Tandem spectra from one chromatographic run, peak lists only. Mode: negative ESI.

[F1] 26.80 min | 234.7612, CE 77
Product m/z	134.8652	136.8625	132.8677	92.0657	220.1463	78.9588	134.9936	76.9219	93.8853	92.0706
abundance	999	516	190	117	81	68	58	52	50	47

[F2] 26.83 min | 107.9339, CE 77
Product m/z	107.9339	65.0144	67.0299	65.9983
abundance	999	175	155	131

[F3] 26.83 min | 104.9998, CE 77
Product m/z	63.9621	95.7628	72.5758	67.6759
abundance	999	961	932	872

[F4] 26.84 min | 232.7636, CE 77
Product m/z	134.8652	132.8676	92.0662	72.9684	78.9588	182.9533
abundance	999	833	100	49	47	46

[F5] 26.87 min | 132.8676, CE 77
Product m/z	132.8676	88.1453	71.0137	73.2532	64.1177	50.9680
abundance	999	12	12	10	10	10

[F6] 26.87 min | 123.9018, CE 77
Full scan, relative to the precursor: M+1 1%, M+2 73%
Product m/z	123.9018	87.9253	94.0209	80.8798	59.9850	60.0275	50.9942
abundance	999	42	24	24	22	19	17

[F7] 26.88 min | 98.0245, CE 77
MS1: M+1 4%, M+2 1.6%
Product m/z	78.9589	60.9929	98.0245
abundance	999	39	22

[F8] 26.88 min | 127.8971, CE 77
Product m/z	127.8973	114.8342	97.0287	99.2982	82.9777	64.3216	58.6194	67.1930
abundance	999	171	148	145	140	128	127	121

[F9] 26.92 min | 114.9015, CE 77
Product m/z	114.9015	96.9271	95.9279	96.0088
abundance	999	407	38	36

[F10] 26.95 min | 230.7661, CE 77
Product m/z	132.8676	157.0427	136.5669	115.8090	189.5613	127.8969	51.5119
abundance	999	51	49	45	43	42	38

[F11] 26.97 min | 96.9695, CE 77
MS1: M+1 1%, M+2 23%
Product m/z	78.9589	78.9660	77.9694	96.9694	60.9929
abundance	999	150	139	64	40

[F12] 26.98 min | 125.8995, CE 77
Product m/z	125.8996	92.0679	76.9439
abundance	999	10	8

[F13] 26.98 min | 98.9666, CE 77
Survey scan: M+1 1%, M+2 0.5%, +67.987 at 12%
Product m/z	72.9929	60.9929	92.0684	80.9632	75.8777
abundance	999	778	343	319	171

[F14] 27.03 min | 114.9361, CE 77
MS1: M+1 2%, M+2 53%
Product m/z	114.9362	96.9272	92.0692	92.0643
abundance	999	19	8	6

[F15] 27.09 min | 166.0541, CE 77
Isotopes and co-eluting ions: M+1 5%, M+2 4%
Product m/z	79.9572	166.0540	80.9650
abundance	999	241	22

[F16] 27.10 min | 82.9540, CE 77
Product m/z	82.9540	66.9591	65.0143
abundance	999	282	10

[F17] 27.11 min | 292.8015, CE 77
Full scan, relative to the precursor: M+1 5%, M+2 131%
Product m/z	114.9361	203.8686	221.1545	220.1466	235.1205	177.0912	78.9589	79.9573	96.9596	236.1044	115.9398	148.0526
abundance	999	295	123	98	66	61	44	32	27	24	21	20

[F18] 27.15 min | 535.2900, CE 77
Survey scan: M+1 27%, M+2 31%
Product m/z	82.9540	66.9591
abundance	999	228

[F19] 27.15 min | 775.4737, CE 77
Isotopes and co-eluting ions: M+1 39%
Product m/z	78.9589	96.9693	62.9639	203.0287
abundance	999	163	25	23

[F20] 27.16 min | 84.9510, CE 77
Product m/z	84.9510	68.9561	52.9611
abundance	999	296	11

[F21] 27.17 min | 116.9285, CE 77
Product m/z	99.9256	116.9278	100.9257
abundance	999	290	129

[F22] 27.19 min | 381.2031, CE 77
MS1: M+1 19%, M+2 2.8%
Product m/z	237.1239	114.9361	203.8687	87.0450	79.9571	96.9600	92.0676	193.1351	238.1267	305.1817	297.8296	63.9652
abundance	999	651	498	248	166	125	120	89	85	50	47	37

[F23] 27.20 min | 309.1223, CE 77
Product m/z	82.9540	78.9589	96.9599	79.9572	66.9591	96.9693	95.9521	116.9340
abundance	999	455	310	251	190	121	87	47

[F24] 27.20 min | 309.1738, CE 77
Product m/z	82.9540	78.9589	96.9599	79.9572	66.9591	309.1737	96.9693	95.9521	116.9342	114.9362	92.0703	92.0645
abundance	999	468	346	282	171	147	122	105	41	32	23	20

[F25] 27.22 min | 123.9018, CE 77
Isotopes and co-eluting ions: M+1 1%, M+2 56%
Product m/z	123.9018	87.9252	94.9928	105.9357	61.9881	92.0657
abundance	999	35	12	11	8	7

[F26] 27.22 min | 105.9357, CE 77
Product m/z	105.9357	61.0099	92.0668	87.9251	65.0142	63.9620	64.0188
abundance	999	60	46	37	32	29	18

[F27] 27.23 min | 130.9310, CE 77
Product m/z	130.9309	92.0669	99.1206	70.9932
abundance	999	145	60	58

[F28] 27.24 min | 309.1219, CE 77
Product m/z	82.9540	96.9599	79.9572	78.9589	66.9591	95.9521	96.9692	114.9361	116.9343
abundance	999	401	328	314	222	117	93	33	28

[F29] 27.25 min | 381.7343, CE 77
Product m/z	114.9360	237.1236	203.8685	87.0450	96.9599	79.9573	238.1279	193.1344	92.0648	92.0702	292.8023	78.9590	250.8823	116.9704
abundance	999	644	489	200	126	103	100	77	75	53	52	41	39	33

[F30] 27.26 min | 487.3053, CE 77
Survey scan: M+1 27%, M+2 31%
Product m/z	96.9599	78.9589	398.2296	60.9931	71.9640
abundance	999	886	858	739	693

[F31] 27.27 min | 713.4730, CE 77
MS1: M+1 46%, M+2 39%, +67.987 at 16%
Product m/z	438.1966	382.2516	201.7731	50.9090
abundance	999	987	862	716

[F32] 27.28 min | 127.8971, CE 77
Product m/z	127.8971	79.9575	92.0693	78.9593	53.0259
abundance	999	68	35	22	18

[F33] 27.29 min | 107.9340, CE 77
Product m/z	107.9339	92.0670
abundance	999	76

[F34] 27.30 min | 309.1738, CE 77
Product m/z	82.9540	96.9599	79.9572	66.9591	78.9589	309.1739	95.9521	96.9690	114.9361	116.9342	84.9510
abundance	999	364	296	214	206	152	105	57	30	23	21

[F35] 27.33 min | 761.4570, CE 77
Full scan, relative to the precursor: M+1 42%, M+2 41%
Product m/z	82.9540	66.9591	96.9598	79.9572	78.9589	309.1740	94.9930	95.9520	473.3098	81.0346	84.9512	339.3664
abundance	999	222	201	160	111	98	80	68	37	29	21	20

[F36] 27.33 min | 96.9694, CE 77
Product m/z	78.9589	96.9694
abundance	999	66

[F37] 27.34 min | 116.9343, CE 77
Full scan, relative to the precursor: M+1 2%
Product m/z	116.9343	99.9256	100.9257
abundance	999	529	71

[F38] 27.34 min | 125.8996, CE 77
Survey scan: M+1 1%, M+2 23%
Product m/z	125.8996
abundance	999

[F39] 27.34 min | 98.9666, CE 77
Product m/z	80.9630	78.9589	82.9541	60.9928	79.9631	92.8821	54.0457	60.9335
abundance	999	465	376	319	176	102	100	95

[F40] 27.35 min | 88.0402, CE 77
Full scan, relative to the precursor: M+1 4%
Product m/z	88.0402	71.0137	80.9217
abundance	999	781	340

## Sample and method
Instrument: Thermo Q Exactive Orbitrap
Run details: run type: pooled QC; method: MS/MS negative mode; chromatography: HILIC; SeQuant ZIC-pHILIC (150 x 4.2 mm, 5 um); material: Cultured cells
Title: Chemoresistant Cancer Cell Lines are Characterized by Migratory, Amino Acid Metabolism, Protein Catabolism and IFN1 Signalling Perturbations
